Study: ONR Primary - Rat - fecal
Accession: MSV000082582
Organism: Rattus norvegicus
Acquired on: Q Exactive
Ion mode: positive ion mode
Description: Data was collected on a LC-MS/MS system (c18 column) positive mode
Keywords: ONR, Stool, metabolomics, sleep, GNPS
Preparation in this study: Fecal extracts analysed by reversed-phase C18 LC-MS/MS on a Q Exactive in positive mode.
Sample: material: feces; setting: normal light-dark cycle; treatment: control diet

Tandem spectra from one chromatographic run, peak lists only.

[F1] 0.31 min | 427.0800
98.9754[12]
158.9962[11]
201.0066[32]
219.0176[52]
237.0274[20]
243.0182[49]
261.0274[60]
279.0386[100]
307.0337[37]
321.0494[50]

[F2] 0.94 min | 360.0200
86.0964[12]
89.0313[5]
140.8574[5]
215.9939[44]
223.2440[7]
253.2055[6]
308.9986[6]
360.0186[100]

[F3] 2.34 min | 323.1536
74.9901[4]
83.0494[22]
131.0527[100]
193.1084[75]

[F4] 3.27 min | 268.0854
100.9515[4]
127.9173[5]
207.1011[4]
227.0594[41]
240.2286[5]
245.0694[100]
263.0806[41]

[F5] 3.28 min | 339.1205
50.0706[4]
70.0655[38]
75.0265[36]
91.8998[5]
150.0555[9]
152.0714[7]
289.1553[31]
339.1206[100]

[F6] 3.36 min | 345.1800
70.0656[6]
108.0717[5]
178.0844[10]
190.0831[26]
202.0844[8]
280.2268[8]
300.8110[8]
327.1663[100]
328.1706[8]
338.4108[7]

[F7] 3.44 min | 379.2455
51.9111[2]
56.8927[2]
84.9685[3]
116.1409[3]
379.2457[100]

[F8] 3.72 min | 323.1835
56.9171[2]
59.0806[2]
93.0698[3]
109.1019[2]
241.0748[27]
259.0854[100]
260.0880[5]
277.0960[57]
278.1004[4]
323.1852[4]

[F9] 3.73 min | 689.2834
180.1017[100]
301.1559[30]
303.1709[43]
468.2505[10]
505.1287[8]
575.6129[8]

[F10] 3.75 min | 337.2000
136.0120[2]
152.1065[4]
182.1179[2]
182.7964[2]
194.1173[16]
212.1282[11]
236.7367[2]
337.1983[100]

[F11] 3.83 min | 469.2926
344.1728[5]
345.1450[30]
345.1828[5]
469.2941[100]

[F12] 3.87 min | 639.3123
212.0661[58]
224.0662[79]
225.0697[4]
345.1556[100]
346.1596[12]
389.1454[60]
470.2412[16]
471.2454[3]
514.2297[33]
639.3133[8]

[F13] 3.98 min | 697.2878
134.0968[8]
166.0862[10]
180.1025[12]
210.1041[8]
228.0312[30]
254.8034[6]
305.1861[6]
361.1230[9]
393.1125[8]
405.1089[100]

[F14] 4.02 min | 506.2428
57.0603[5]
171.0922[13]
215.9709[7]
280.8688[7]
392.1361[6]
437.2158[8]
449.0062[9]
465.2206[23]
483.2271[100]
490.7648[8]

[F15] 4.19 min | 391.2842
79.0546[15]
93.0699[64]
95.0859[57]
121.1013[100]
135.1168[8]
139.1118[83]
149.0242[10]
266.1388[8]
355.2622[13]
391.2880[59]

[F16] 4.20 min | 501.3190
80.9176[38]
143.9929[40]
168.8971[39]
352.7198[47]
450.9229[50]
483.3099[100]

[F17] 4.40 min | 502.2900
99.9675[2]
140.0683[4]
266.7374[2]
502.2954[100]

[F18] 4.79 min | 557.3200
166.9307[7]
168.1019[98]
180.1028[7]
247.1331[100]
265.1427[10]
293.1854[52]
410.9639[8]
442.4584[8]
517.1747[7]
555.1567[7]

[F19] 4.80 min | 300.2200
105.0699[63]
107.0862[86]
109.1014[89]
131.0855[63]
145.1018[82]
147.1166[100]
199.1472[89]
209.8452[66]
253.1970[68]
255.2116[69]

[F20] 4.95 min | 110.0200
67.0546[7]
72.9376[3]
77.9990[11]
81.0701[3]
86.0066[4]
87.0042[100]
88.0045[3]
90.9479[3]
96.0095[10]
97.0099[1]

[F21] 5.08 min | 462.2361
146.0580[13]
147.0652[3]
188.0680[4]
216.0631[22]
269.1622[41]
281.1620[4]
309.1564[13]
337.1519[37]
338.1585[13]
462.2359[100]

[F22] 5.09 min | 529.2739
72.0263[15]
176.9842[15]
252.3156[18]
352.7644[16]
355.1913[28]
393.2051[16]
411.2008[100]
429.2097[98]
447.2206[32]

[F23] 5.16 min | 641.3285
212.0661[36]
213.0692[1]
224.0662[100]
225.0696[6]
315.1677[18]
337.1501[62]
338.1534[5]
349.1502[11]
641.3281[3]

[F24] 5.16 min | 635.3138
180.1031[7]
224.0596[23]
331.1358[20]
343.1410[12]
349.1441[100]
350.1477[8]
367.1554[31]
385.1429[7]
456.2155[10]
510.2281[12]

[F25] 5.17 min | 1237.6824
148.0736[14]
202.0841[63]
212.0660[19]
224.0662[94]
315.1677[100]
327.1679[17]
337.1502[61]
349.1504[9]
619.3491[7]
641.3289[6]

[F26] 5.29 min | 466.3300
75.0266[100]
92.0529[26]
93.0703[3]
95.0856[4]
104.1069[5]
147.1172[4]
184.0732[5]
395.2950[3]
428.7711[3]
430.3145[15]

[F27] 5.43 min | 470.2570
80.9481[34]
91.9113[11]
95.0081[7]
107.0858[9]
123.1572[8]
429.2308[33]
435.2469[75]
436.1894[8]
447.2420[100]
465.2538[78]

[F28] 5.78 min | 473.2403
80.9481[100]
82.9451[6]
208.8978[3]
241.8651[3]
400.9163[4]
413.2340[4]
431.2474[11]
437.2639[12]
449.2573[20]
450.2592[4]

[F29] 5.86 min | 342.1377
66.0781[4]
95.0855[4]
171.0321[6]
189.0435[22]
196.9234[5]
207.0537[6]
211.9250[4]
301.1112[19]
319.1223[100]
337.1339[9]

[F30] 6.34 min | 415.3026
115.0367[39]
116.0400[1]
323.2568[2]
397.3113[1]
415.3034[100]

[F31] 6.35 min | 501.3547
65.0855[2]
249.3102[3]
258.8870[3]
413.8251[3]
433.8597[3]
436.7690[2]
455.0150[3]
501.3612[100]

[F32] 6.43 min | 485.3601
65.9606[4]
85.1004[3]
91.9135[4]
105.0668[3]
162.9472[4]
313.2727[16]
327.2323[5]
364.6724[4]
392.9899[4]
485.3614[100]

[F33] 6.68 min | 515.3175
80.9485[9]
91.9118[13]
111.8737[7]
144.0524[7]
198.9751[9]
248.8794[7]
322.9922[7]
515.3161[100]

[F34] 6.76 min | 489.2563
90.9767[31]
143.1412[6]
194.9948[6]
313.1523[6]
332.9620[6]
386.2458[7]
387.8269[6]
421.2703[100]
422.2746[11]
489.2516[9]

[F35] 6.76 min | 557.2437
61.9966[4]
90.9768[36]
147.9334[5]
158.9643[6]
164.9478[6]
226.2222[6]
371.6990[6]
421.2696[100]
458.1081[6]
489.2584[13]

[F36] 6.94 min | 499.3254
90.9767[16]
158.9648[5]
226.9528[5]
353.7825[4]
473.9681[4]
499.3185[100]

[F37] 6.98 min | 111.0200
69.0452[3]
69.0703[4]
72.9375[4]
77.9989[12]
87.0042[100]
88.0044[32]
89.0022[5]
96.0093[10]
97.0097[16]
98.0073[3]

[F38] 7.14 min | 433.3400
90.9769[4]
91.9139[3]
169.0260[7]
179.0702[21]
433.3403[100]

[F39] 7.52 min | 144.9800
62.9295[18]
103.9557[12]
121.9663[100]
144.9823[5]

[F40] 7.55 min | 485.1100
54.0127[4]
64.9778[5]
90.9767[6]
91.9128[7]
143.9558[5]
187.0371[8]
288.3211[5]
415.9340[5]
435.8423[6]
485.1133[100]

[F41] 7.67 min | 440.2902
70.0902[4]
84.8913[4]
90.9768[11]
109.1018[5]
186.0660[6]
261.1617[5]
277.2151[11]
364.1552[5]
440.2876[100]

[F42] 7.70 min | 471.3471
146.8729[3]
175.0895[4]
179.1045[100]
180.1083[5]
353.2834[15]
354.2884[25]
383.2911[6]
410.3132[4]
453.3350[40]
471.3463[69]

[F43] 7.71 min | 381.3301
129.0484[14]
145.0438[24]
184.8890[7]
338.8193[6]
341.2461[26]
361.6505[6]
381.3315[100]

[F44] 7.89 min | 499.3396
59.0483[1]
90.9768[16]
158.9637[7]
168.2057[2]
226.9520[7]
287.0625[2]
499.3394[100]

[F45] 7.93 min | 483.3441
50.9512[7]
64.9778[9]
179.1093[6]
205.2432[7]
296.1137[6]
319.8696[7]
331.2596[8]
383.2922[84]
386.6970[6]
483.3442[100]

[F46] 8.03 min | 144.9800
62.9295[19]
103.9556[13]
121.9662[100]
122.9702[1]
144.9823[5]

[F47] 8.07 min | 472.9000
64.9778[100]
89.9097[5]
90.9769[12]
140.8619[6]
200.9526[89]
247.0343[6]

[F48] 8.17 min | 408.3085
57.0705[13]
81.0187[100]
94.0265[35]
113.0083[7]
164.1050[13]
178.1205[16]
206.1521[7]
236.1620[16]
250.1781[64]
266.1729[21]

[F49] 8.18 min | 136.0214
70.9421[4]
79.0546[5]
93.0700[5]
95.0610[3]
107.0858[4]
109.0763[4]
136.0217[100]

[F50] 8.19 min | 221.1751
53.9345[5]
67.9192[6]
72.9378[10]
81.0188[94]
94.0264[61]
113.9637[8]
138.9595[29]
156.9699[100]
178.1205[12]
193.0181[7]

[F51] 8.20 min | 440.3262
90.9766[7]
106.1115[1]
158.0341[20]
199.0728[2]
305.2827[9]
440.3266[100]

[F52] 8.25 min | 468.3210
56.0341[2]
73.0847[2]
172.0494[12]
173.0560[2]
194.1971[3]
213.0887[2]
319.2603[20]
468.3212[100]

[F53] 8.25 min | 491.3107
90.9772[9]
91.9118[3]
341.2428[31]
342.2459[3]
384.2731[3]
491.3114[100]

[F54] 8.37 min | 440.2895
87.0185[3]
90.9768[4]
115.0564[3]
139.9316[4]
172.0494[18]
236.2003[4]
291.2293[36]
440.2871[100]

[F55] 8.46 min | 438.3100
114.0758[7]
124.8435[6]
184.8896[11]
200.9706[6]
245.8120[8]
260.3141[7]
284.1576[8]
289.2505[34]
303.2635[7]
438.3090[100]

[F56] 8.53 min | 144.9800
62.9295[17]
80.9395[1]
103.9556[13]
121.9662[100]
122.9700[1]
144.9822[6]

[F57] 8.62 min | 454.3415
94.9018[1]
172.0498[20]
213.0898[2]
218.0687[1]
259.0768[1]
291.2318[3]
305.2835[6]
454.3451[100]

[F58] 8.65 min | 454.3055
84.9026[3]
122.9556[4]
231.8929[4]
258.7452[3]
291.2303[31]
404.6545[4]
413.2737[4]
454.3011[100]

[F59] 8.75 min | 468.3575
65.0871[1]
80.9477[1]
88.9429[1]
186.0655[12]
289.9457[1]
305.2813[9]
346.3961[1]
384.7354[1]
405.7056[1]
468.3577[100]

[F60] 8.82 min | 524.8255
50.9995[5]
60.0218[5]
63.8986[5]
184.8893[100]
252.8762[71]
315.7533[6]
320.8644[28]
353.7601[7]
430.0572[6]
522.2876[7]

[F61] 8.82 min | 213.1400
55.9393[5]
88.0759[25]
110.0034[6]
129.0477[25]
131.9300[11]
145.0426[24]
149.9404[30]
153.1115[7]
195.1311[14]
213.1422[100]

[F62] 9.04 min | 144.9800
62.9295[19]
80.9395[1]
103.9556[14]
121.9661[100]
122.9699[1]
144.9821[6]

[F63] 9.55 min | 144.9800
62.9295[20]
103.9556[12]
121.9662[100]
122.9699[1]
144.9823[6]

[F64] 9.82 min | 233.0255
52.9210[4]
52.9240[4]
82.0515[4]
87.9726[5]
87.9768[39]
104.0082[100]
105.0038[7]
147.0143[25]
166.9249[5]
174.1277[8]

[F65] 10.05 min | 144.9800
62.9295[18]
103.9555[13]
121.9661[100]
122.9698[1]
144.9822[6]

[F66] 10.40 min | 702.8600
90.9767[56]
117.8961[5]
150.8690[4]
158.9642[72]
226.9517[100]
326.1981[5]
362.9263[8]
454.3351[5]

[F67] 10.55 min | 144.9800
62.9295[19]
103.9556[13]
121.9662[100]
122.9699[1]
144.9821[6]

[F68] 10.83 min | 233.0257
62.9549[5]
82.0796[6]
87.9772[43]
104.0084[100]
105.0037[11]
147.0142[15]
155.0609[6]
166.8721[7]
210.8991[9]

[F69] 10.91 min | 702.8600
56.0801[3]
61.0002[4]
90.9767[69]
158.9643[52]
226.9514[100]
362.9283[7]
453.8659[4]

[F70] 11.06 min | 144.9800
62.9295[18]
103.9556[15]
121.9662[100]
122.9697[1]
144.9822[5]

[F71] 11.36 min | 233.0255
52.9472[5]
87.9771[58]
99.1225[7]
104.0084[100]
105.0035[12]
124.9492[6]
134.1800[6]
147.0139[14]

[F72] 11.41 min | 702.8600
90.9768[62]
126.1687[5]
130.1447[6]
158.9641[56]
189.0022[5]
226.9518[100]
271.9547[6]
290.9789[6]
362.9273[8]
492.4014[6]

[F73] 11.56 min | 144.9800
62.9295[20]
103.9556[16]
121.9662[100]
122.9697[1]
131.9616[1]
144.9822[5]

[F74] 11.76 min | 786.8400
64.9777[30]
90.9768[15]
158.9641[10]
174.9531[100]
200.9521[41]
226.9521[6]
242.9418[21]
310.9267[35]
378.9156[27]
700.5524[4]

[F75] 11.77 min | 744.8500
64.9778[54]
90.9769[5]
158.9642[5]
200.9523[100]
226.9515[3]
227.9313[1]
336.9268[22]
404.9142[5]
741.5901[1]

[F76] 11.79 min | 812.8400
64.9778[48]
90.9767[8]
158.9643[3]
200.9524[100]
201.9551[2]
226.9517[9]
336.9262[23]
404.9124[3]
592.6472[2]
807.6241[2]

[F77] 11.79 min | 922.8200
64.9779[29]
90.9767[39]
158.9641[30]
174.9530[100]
200.9518[50]
226.9516[36]
242.9415[11]
310.9283[35]
378.9160[30]
524.7464[10]

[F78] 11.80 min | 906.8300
90.9768[33]
127.0554[2]
158.9641[45]
168.0343[2]
226.9518[100]
226.9732[5]
248.8599[2]
362.9272[10]
430.9155[9]
889.4346[2]

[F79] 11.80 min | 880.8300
64.9779[43]
90.9769[17]
158.9640[9]
185.2348[4]
200.9525[100]
226.9515[5]
287.1916[4]
336.9272[25]
533.9203[5]
614.1164[5]
